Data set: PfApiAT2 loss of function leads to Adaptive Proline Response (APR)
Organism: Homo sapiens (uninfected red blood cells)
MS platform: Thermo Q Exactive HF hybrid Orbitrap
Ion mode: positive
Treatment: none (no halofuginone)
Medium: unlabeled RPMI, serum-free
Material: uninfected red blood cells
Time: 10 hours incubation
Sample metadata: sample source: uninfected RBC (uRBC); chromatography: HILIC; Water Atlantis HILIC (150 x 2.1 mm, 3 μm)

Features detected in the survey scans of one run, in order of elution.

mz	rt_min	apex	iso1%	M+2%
214.081	6.57	3.1e5	-	-
173.114	6.57	1.4e6	6	-
89.841	6.57	3.8e5	-	-
90.177	6.58	7.0e5	-	-
90.175	6.58	2.9e5	-	-
90.065	6.58	1.5e6	-	-
227.125	6.58	1.4e6	-	-
90.064	6.58	6.5e5	-	-
454.388	6.59	1.1e6	31	-
89.953	6.59	2.5e5	-	-
136.048	6.59	1.3e6	-	-
89.617	6.59	5.2e5	-	-
289.046	6.60	4.5e5	-	-
115.063	6.60	7.3e5	-	-
86.949	6.60	7.0e5	-	-
474.357	6.61	9.7e5	43	-
89.842	6.61	5.4e5	-	-
244.075	6.61	3.9e5	-	-
729.234	6.61	2.7e5	41	-
90.289	6.61	2.5e5	-	-
89.729	6.61	2.4e5	-	-
772.619	6.61	1.0e6	45	-
87.061	6.61	4.8e5	-	-
796.582	6.61	5.9e5	48	-
87.397	6.62	2.5e5	-	-
86.950	6.63	1.5e6	-	-
87.062	6.63	1.4e6	-	-
452.373	6.63	1.4e6	-	-
140.143	6.63	6.5e5	11	-
87.061	6.63	6.4e5	-	-
87.286	6.63	3.0e5	-	-
108.081	6.63	2.5e5	-	-
87.509	6.63	8.1e5	-	-
87.734	6.64	3.8e5	-	-
798.596	6.64	2.8e5	48	-
85.398	6.64	2.4e5	-	-
276.101	6.64	7.6e5	-	-
87.286	6.64	5.6e5	-	-
453.376	6.64	4.1e5	-	-
450.357	6.65	2.3e6	-	-
